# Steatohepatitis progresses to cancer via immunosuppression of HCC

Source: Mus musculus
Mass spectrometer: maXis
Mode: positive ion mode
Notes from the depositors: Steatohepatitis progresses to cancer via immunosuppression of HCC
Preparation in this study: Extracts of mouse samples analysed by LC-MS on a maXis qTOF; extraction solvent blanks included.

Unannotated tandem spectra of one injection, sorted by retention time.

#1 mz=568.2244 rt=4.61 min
355.2610 = 16
373.2738 = 13
393.2082 = 22
394.2156 = 11
411.2229 = 57
412.2249 = 14
429.2294 = 30
447.2414 = 21
448.2356 = 8
465.2486 = 12
527.1993 = 60
528.2063 = 12
545.2112 = 100
546.2132 = 24

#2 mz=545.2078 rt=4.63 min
303.1707 = 14
355.2618 = 30
360.7701 = 12
393.2047 = 21
411.2207 = 43
427.1876 = 10
429.2274 = 23
430.2344 = 12
447.2420 = 23
509.1807 = 13
527.2001 = 43
528.2054 = 12
543.1877 = 14
545.2090 = 100

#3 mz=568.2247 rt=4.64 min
373.2807 = 11
393.2129 = 40
394.2131 = 12
411.2196 = 52
412.2227 = 19
429.2286 = 27
430.2276 = 12
447.2446 = 27
465.2530 = 14
509.1748 = 11
527.1962 = 52
528.1976 = 17
545.2106 = 100
546.2113 = 26

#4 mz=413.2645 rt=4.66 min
95.0842 = 10
107.0827 = 13
147.0836 = 11
151.1120 = 15
166.0455 = 11
179.1051 = 9
201.0905 = 9
258.2162 = 9
331.2225 = 9
358.2458 = 11
375.1712 = 10
377.2388 = 16
411.2731 = 9
413.2692 = 100

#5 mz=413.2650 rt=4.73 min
165.0927 = 10
175.0909 = 10
193.1228 = 9
228.1421 = 10
251.1819 = 9
293.2066 = 12
323.2103 = 10
375.2094 = 9
393.2280 = 10
395.2369 = 9
397.3177 = 10
411.1819 = 9
411.2709 = 11
413.2621 = 100

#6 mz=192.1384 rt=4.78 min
119.0537 = 29
135.0505 = 9
137.1290 = 5
169.9719 = 6
182.9951 = 15
192.1366 = 100

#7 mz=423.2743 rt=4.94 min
185.1332 = 17
245.1514 = 18
277.2321 = 14
351.2300 = 13
353.2495 = 45
369.2426 = 27
371.2543 = 37
372.2641 = 13
387.2544 = 100
388.2584 = 30
405.2603 = 22
421.2435 = 13
421.2624 = 13
421.2958 = 14

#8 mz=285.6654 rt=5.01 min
95.0841 = 24
196.1115 = 17
197.0473 = 17
200.1149 = 18
206.1175 = 38
215.1168 = 65
224.1253 = 100
225.1321 = 32
233.1314 = 65
242.1380 = 49
251.1066 = 25
251.1420 = 73
260.1479 = 65
272.1559 = 48

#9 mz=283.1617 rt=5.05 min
143.0852 = 23
206.1203 = 20
215.1180 = 78
215.1444 = 18
224.1261 = 100
233.1297 = 87
242.1361 = 80
251.1376 = 21
254.1434 = 16
260.1447 = 40
263.1492 = 17
271.1213 = 14
272.1630 = 21
283.1602 = 25

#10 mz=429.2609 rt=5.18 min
125.0938 = 4
133.0675 = 6
139.1143 = 4
159.1185 = 4
335.2355 = 5
353.2413 = 5
355.2598 = 11
373.2759 = 6
413.3047 = 10
414.3120 = 6
427.1826 = 6
427.2162 = 8
427.2601 = 14
429.2584 = 100

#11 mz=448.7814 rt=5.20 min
355.2588 = 28
411.2269 = 14
419.2568 = 14
428.2622 = 13
428.2954 = 13
429.2352 = 30
430.2353 = 15
436.2711 = 36
437.2731 = 51
437.7694 = 14
446.2782 = 93
446.7765 = 38
447.2411 = 100
447.2737 = 64

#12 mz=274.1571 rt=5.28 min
107.0831 = 23
113.9581 = 28
145.1019 = 51
153.0619 = 27
191.1045 = 27
215.1219 = 63
224.1264 = 100
233.1288 = 99
242.1323 = 38
254.1450 = 50
260.1485 = 59
263.1602 = 32
264.1390 = 28
272.1561 = 67

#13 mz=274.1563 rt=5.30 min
112.0870 = 27
159.1136 = 30
201.0807 = 31
211.1148 = 46
221.0977 = 26
224.1263 = 35
229.1642 = 27
244.1298 = 44
245.1389 = 44
250.1327 = 26
251.1461 = 29
260.1531 = 83
263.1472 = 100
272.1523 = 47

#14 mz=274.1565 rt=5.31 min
190.0887 = 18
215.1192 = 100
224.1285 = 63
233.1341 = 36
240.2650 = 23
245.1429 = 28
251.1401 = 15
251.1874 = 16
254.1470 = 30
254.1964 = 17
260.1487 = 39
263.1532 = 52
272.1585 = 77
274.1548 = 38

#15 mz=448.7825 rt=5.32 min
159.1145 = 12
355.2646 = 23
410.2602 = 13
411.2182 = 16
427.2347 = 10
429.2290 = 40
431.3253 = 12
432.3109 = 13
437.2795 = 35
437.7760 = 18
446.2830 = 100
446.7848 = 25
447.2418 = 63
448.7799 = 14

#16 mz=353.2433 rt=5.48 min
95.0845 = 20
133.1046 = 19
135.0797 = 21
145.1010 = 27
147.1148 = 21
159.1185 = 23
161.1328 = 18
169.1020 = 20
175.1492 = 22
199.1474 = 37
213.1650 = 19
215.1775 = 21
333.2100 = 17
353.2455 = 100

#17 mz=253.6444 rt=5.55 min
171.9190 = 31
187.0842 = 32
214.1170 = 30
215.1221 = 100
224.1254 = 93
232.1195 = 31
232.8143 = 39
233.1314 = 70
237.1961 = 30
242.0995 = 34
246.1406 = 31
251.1406 = 79
252.0292 = 32
252.1144 = 56

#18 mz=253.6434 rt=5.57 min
121.0979 = 26
179.0788 = 17
183.0880 = 22
206.1108 = 31
207.0861 = 17
207.1138 = 18
215.1681 = 18
224.1237 = 100
225.1419 = 25
228.1788 = 20
233.1319 = 86
241.1236 = 40
242.1376 = 41
243.1391 = 21

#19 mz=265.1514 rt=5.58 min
79.0565 = 9
157.0689 = 9
169.0660 = 8
186.0880 = 8
197.1083 = 7
201.1649 = 10
206.1098 = 10
215.1198 = 20
224.1261 = 100
233.1315 = 70
242.1369 = 47
251.1412 = 10
254.1448 = 50
263.1496 = 24

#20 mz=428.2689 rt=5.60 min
161.1334 = 5
213.1671 = 8
337.2544 = 5
355.2635 = 100
356.2651 = 30
373.2728 = 48
374.2771 = 11
391.2759 = 5
393.2123 = 12
410.2561 = 17
411.2186 = 22
419.2662 = 5
426.3210 = 11
428.2683 = 27

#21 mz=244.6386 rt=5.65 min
170.0777 = 3
173.8116 = 2
182.1057 = 2
184.1019 = 3
185.1314 = 2
215.1184 = 5
223.8623 = 2
224.1254 = 32
233.0442 = 2
233.0830 = 3
233.1298 = 68
239.1699 = 2
242.1009 = 2
242.1357 = 100

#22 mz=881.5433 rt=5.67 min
355.2629 = 83
356.2657 = 23
357.2769 = 34
358.2833 = 11
373.2731 = 100
374.2772 = 27
391.2854 = 19
470.3367 = 7
473.2242 = 6
473.2626 = 7
507.2650 = 6
783.5770 = 17
784.5695 = 8
881.5469 = 14

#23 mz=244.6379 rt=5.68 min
107.0834 = 8
143.0582 = 7
145.1038 = 15
161.0757 = 8
177.0865 = 8
181.0941 = 7
193.0917 = 10
196.0907 = 7
197.1101 = 11
206.1147 = 22
215.1255 = 20
224.1258 = 100
233.1290 = 61
242.1354 = 93

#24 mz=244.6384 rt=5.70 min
105.0672 = 12
143.0856 = 11
157.0742 = 11
170.0892 = 8
177.0824 = 8
191.0995 = 8
197.1507 = 9
207.1341 = 8
215.1183 = 8
224.1265 = 51
233.1295 = 92
242.0961 = 8
242.1348 = 100
243.1263 = 9

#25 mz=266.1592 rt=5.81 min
133.1001 = 12
165.0963 = 11
191.1068 = 12
206.1162 = 18
207.1160 = 10
224.1265 = 100
226.0951 = 14
233.1326 = 65
237.1552 = 12
242.1333 = 60
250.1185 = 11
251.1418 = 18
254.1476 = 17
263.1461 = 13

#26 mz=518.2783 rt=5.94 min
321.2636 = 22
375.2167 = 18
413.2297 = 42
431.2469 = 100
432.2478 = 31
449.2581 = 77
450.2631 = 26
467.2725 = 98
477.2496 = 22
495.2631 = 87
496.2559 = 18
515.2941 = 35
515.3673 = 20
516.3152 = 20

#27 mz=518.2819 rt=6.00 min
180.0911 = 34
199.1513 = 41
325.1680 = 34
413.2356 = 45
431.2472 = 62
449.2518 = 50
465.2565 = 38
467.2633 = 74
477.2470 = 34
493.2558 = 50
495.2627 = 100
498.3297 = 31
515.3096 = 38
515.3777 = 47

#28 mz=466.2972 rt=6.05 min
81.0701 = 42
119.0829 = 42
126.0215 = 39
143.0743 = 29
321.2410 = 35
347.2423 = 30
413.3061 = 37
448.3075 = 29
450.2255 = 29
463.2537 = 32
463.3504 = 74
464.2758 = 63
464.3431 = 65
466.2930 = 100

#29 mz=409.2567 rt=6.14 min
121.0992 = 8
147.1205 = 8
161.1311 = 8
223.1660 = 6
355.2621 = 10
357.2784 = 21
371.2567 = 9
373.2746 = 11
391.2740 = 11
391.3638 = 8
407.1919 = 10
407.2412 = 23
407.3079 = 8
409.2548 = 100

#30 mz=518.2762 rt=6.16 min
355.2624 = 17
373.2645 = 12
389.2721 = 18
391.2752 = 13
395.2256 = 16
413.2385 = 35
431.2428 = 41
432.2463 = 11
449.2528 = 31
467.2684 = 17
477.2526 = 11
495.2623 = 100
496.2637 = 20
516.3346 = 11

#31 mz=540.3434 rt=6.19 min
79.0509 = 3
135.1158 = 4
142.0256 = 100
147.1184 = 5
166.0869 = 3
187.1525 = 3
399.3240 = 15
400.3279 = 4
485.3189 = 4
505.3449 = 5
521.3463 = 7
537.3369 = 10
538.2836 = 6
540.3398 = 6

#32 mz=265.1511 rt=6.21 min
95.0844 = 39
121.1009 = 61
128.0789 = 45
139.1099 = 47
185.1313 = 40
198.1076 = 47
205.0927 = 48
213.0986 = 53
215.1187 = 64
233.1355 = 71
235.1206 = 79
242.1435 = 45
245.1375 = 100
254.1474 = 93

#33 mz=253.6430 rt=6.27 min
84.0818 = 35
98.1028 = 29
145.1018 = 30
162.0833 = 34
169.0677 = 66
173.1372 = 33
178.0809 = 48
182.0231 = 34
184.1001 = 44
207.8763 = 37
222.2468 = 40
233.1315 = 100
237.0774 = 30
243.0956 = 43

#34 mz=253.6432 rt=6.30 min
79.0524 = 38
85.0276 = 35
110.0698 = 32
173.0977 = 35
184.0940 = 35
190.0989 = 33
197.1022 = 48
214.1001 = 33
224.1215 = 34
233.1312 = 100
236.1345 = 33
241.0839 = 38
245.1387 = 60
250.1337 = 44

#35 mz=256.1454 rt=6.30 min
150.0645 = 16
189.0852 = 29
197.1038 = 25
201.0614 = 17
216.1245 = 19
224.1262 = 100
225.1380 = 15
226.1273 = 18
232.1260 = 15
233.1297 = 36
237.1411 = 25
240.2305 = 15
245.1390 = 17
253.1945 = 18

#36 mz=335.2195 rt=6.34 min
91.0537 = 16
127.0736 = 15
175.1127 = 15
199.1144 = 14
204.1124 = 20
228.1562 = 14
248.1333 = 16
260.1015 = 15
277.1400 = 17
317.2157 = 27
333.1671 = 20
333.2024 = 21
333.2375 = 16
335.2223 = 100

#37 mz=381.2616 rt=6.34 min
119.0890 = 16
148.0831 = 13
159.1183 = 14
191.1109 = 16
200.2261 = 12
221.1591 = 15
228.2462 = 11
310.7184 = 12
345.2341 = 15
365.3268 = 21
366.2680 = 11
379.2420 = 17
379.2805 = 11
381.2571 = 100

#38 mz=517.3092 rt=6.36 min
262.2509 = 9
395.2210 = 9
413.2393 = 12
431.2437 = 18
449.2554 = 18
465.2486 = 14
467.2638 = 11
468.2776 = 9
495.2569 = 16
499.2933 = 19
501.3199 = 9
515.2916 = 24
515.3563 = 15
517.3102 = 100

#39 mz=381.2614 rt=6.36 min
95.0831 = 24
109.0519 = 22
139.0755 = 24
139.1505 = 21
157.1220 = 16
177.1334 = 17
182.1159 = 17
280.0977 = 18
308.6713 = 17
325.2185 = 23
327.2401 = 19
379.2455 = 32
379.2804 = 21
381.2559 = 100

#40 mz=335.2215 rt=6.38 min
109.0399 = 13
110.0693 = 16
128.0643 = 13
137.0929 = 16
143.0836 = 17
163.1426 = 12
175.1065 = 13
220.0274 = 12
245.0845 = 14
288.2060 = 15
317.2175 = 21
323.1414 = 17
333.2045 = 13
335.2174 = 100

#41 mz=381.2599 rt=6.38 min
97.0671 = 14
109.0983 = 19
110.0723 = 14
135.1173 = 20
170.1093 = 19
199.1488 = 15
212.1141 = 22
287.2051 = 23
319.2265 = 20
361.2433 = 20
363.1827 = 24
379.2546 = 19
379.2951 = 14
381.2565 = 100

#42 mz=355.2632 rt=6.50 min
81.0697 = 8
119.0851 = 5
121.1009 = 5
133.1026 = 7
135.1167 = 6
143.0845 = 5
145.1019 = 8
147.1164 = 8
159.1157 = 10
173.1336 = 7
199.1470 = 7
245.1569 = 6
289.2150 = 5
355.2626 = 100

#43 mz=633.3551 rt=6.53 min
119.0847 = 29
120.0801 = 16
131.0858 = 19
133.1009 = 12
143.0832 = 14
159.1171 = 21
162.0213 = 20
179.0491 = 17
322.1662 = 12
332.1653 = 12
505.2668 = 21
630.3592 = 24
631.3666 = 23
633.3574 = 100

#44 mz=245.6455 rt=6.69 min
107.0886 = 17
135.1230 = 21
140.0066 = 18
172.0854 = 27
177.0863 = 26
178.0970 = 19
196.0043 = 21
197.1034 = 20
206.1050 = 16
215.2680 = 24
225.1321 = 99
227.1895 = 19
234.1382 = 100
243.1441 = 33

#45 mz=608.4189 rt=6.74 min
357.2788 = 84
358.2811 = 30
395.2239 = 12
412.2719 = 7
413.2356 = 32
431.2478 = 40
432.2457 = 7
447.2355 = 5
449.2563 = 46
450.2571 = 14
467.2668 = 24
468.2686 = 7
599.4215 = 11
608.4193 = 100

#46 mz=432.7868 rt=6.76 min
261.1864 = 9
357.2784 = 100
358.2853 = 15
395.2253 = 20
403.2679 = 32
403.7689 = 20
412.2740 = 88
412.7775 = 29
413.2354 = 47
413.2757 = 18
421.2782 = 77
421.7802 = 36
422.2835 = 10
431.2457 = 85

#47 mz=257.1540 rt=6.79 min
107.0823 = 9
170.0777 = 17
171.0883 = 12
177.0853 = 18
178.0924 = 12
184.0921 = 10
186.0925 = 8
207.1244 = 11
216.1286 = 10
217.0753 = 9
225.1343 = 100
234.1369 = 60
237.1370 = 9
246.1474 = 29

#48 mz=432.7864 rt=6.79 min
357.2784 = 64
358.2784 = 20
394.2664 = 20
395.2267 = 17
403.2713 = 32
412.2740 = 100
412.7761 = 55
413.2356 = 31
413.2725 = 16
414.2411 = 15
421.2791 = 73
421.7773 = 33
422.2760 = 17
431.2485 = 47

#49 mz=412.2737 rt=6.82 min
119.0858 = 11
121.1002 = 6
147.1150 = 7
238.2531 = 13
247.1712 = 9
329.2466 = 6
355.2619 = 7
357.2774 = 100
358.2795 = 21
375.2842 = 8
395.2200 = 8
410.2654 = 20
410.3445 = 15
412.2708 = 7

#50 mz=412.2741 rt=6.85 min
119.0845 = 13
147.1185 = 9
195.1395 = 11
215.1788 = 9
238.2532 = 20
329.2408 = 12
347.2491 = 8
357.2788 = 100
358.2791 = 22
359.2857 = 9
397.3048 = 16
410.2671 = 28
410.3377 = 18
412.2736 = 13

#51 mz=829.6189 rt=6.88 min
299.2584 = 42
355.2618 = 8
357.2792 = 100
358.2831 = 24
375.2872 = 21
383.2928 = 19
401.3056 = 27
419.3146 = 21
437.1914 = 7
440.2759 = 81
441.2789 = 16
630.4337 = 8
630.9299 = 7
829.6175 = 13

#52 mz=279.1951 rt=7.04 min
83.0842 = 37
99.0794 = 53
112.9963 = 39
117.0682 = 47
119.0500 = 42
124.9927 = 40
163.1108 = 100
172.9561 = 34
177.1254 = 37
240.1199 = 38
247.1502 = 50
252.2678 = 95
261.1858 = 65
264.2675 = 67

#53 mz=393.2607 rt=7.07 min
110.0717 = 5
119.0831 = 6
130.0822 = 4
138.0551 = 5
149.0266 = 10
232.1823 = 6
245.1564 = 6
274.2686 = 5
306.2279 = 6
355.2601 = 6
379.2162 = 8
391.2434 = 100
391.3292 = 5
393.2575 = 79

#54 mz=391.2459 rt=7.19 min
155.0906 = 3
225.1873 = 2
235.1196 = 3
263.2336 = 3
264.1526 = 2
307.2672 = 3
317.6693 = 5
331.2602 = 3
337.2634 = 3
345.2799 = 3
353.2543 = 4
354.2786 = 3
389.2640 = 4
391.2438 = 100

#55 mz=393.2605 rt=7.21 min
95.0866 = 3
145.0994 = 4
149.0234 = 4
186.9675 = 4
195.1406 = 6
199.1116 = 3
271.8375 = 3
329.1838 = 4
355.2618 = 9
363.0929 = 4
369.7588 = 4
382.3093 = 3
391.2439 = 94
393.2620 = 100

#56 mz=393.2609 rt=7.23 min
87.0902 = 3
110.0706 = 4
159.0889 = 2
161.1395 = 4
173.1274 = 4
207.1357 = 3
223.1718 = 3
229.0863 = 2
259.1734 = 3
337.1847 = 3
347.1888 = 2
373.2762 = 4
391.2459 = 100
393.2608 = 70

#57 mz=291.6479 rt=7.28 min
81.0691 = 47
86.0950 = 59
118.9209 = 95
125.0005 = 58
136.9283 = 43
167.0446 = 65
184.0708 = 100
210.9707 = 45
241.0452 = 45
251.1373 = 86
258.0314 = 46
277.1216 = 61
282.9845 = 46
283.1440 = 63

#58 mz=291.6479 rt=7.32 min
86.0966 = 70
105.0692 = 62
131.0871 = 66
136.9143 = 59
159.1176 = 86
162.9447 = 89
167.0362 = 75
216.9783 = 100
228.9827 = 79
244.0738 = 59
255.0053 = 57
261.1215 = 57
269.1573 = 57
271.1924 = 86

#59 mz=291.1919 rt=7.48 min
86.1009 = 47
104.0958 = 29
104.1083 = 37
105.1086 = 32
110.0688 = 41
176.0526 = 30
191.0159 = 28
205.1670 = 29
205.8398 = 31
209.0475 = 36
252.1272 = 31
268.1652 = 31
278.1444 = 41
291.1896 = 100

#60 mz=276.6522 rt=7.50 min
81.0662 = 65
105.0653 = 47
112.9918 = 100
120.0944 = 47
121.0804 = 64
151.1178 = 62
153.0759 = 60
163.0104 = 64
184.0747 = 65
198.9681 = 78
215.1043 = 60
222.1574 = 50
267.8705 = 52
268.1457 = 60
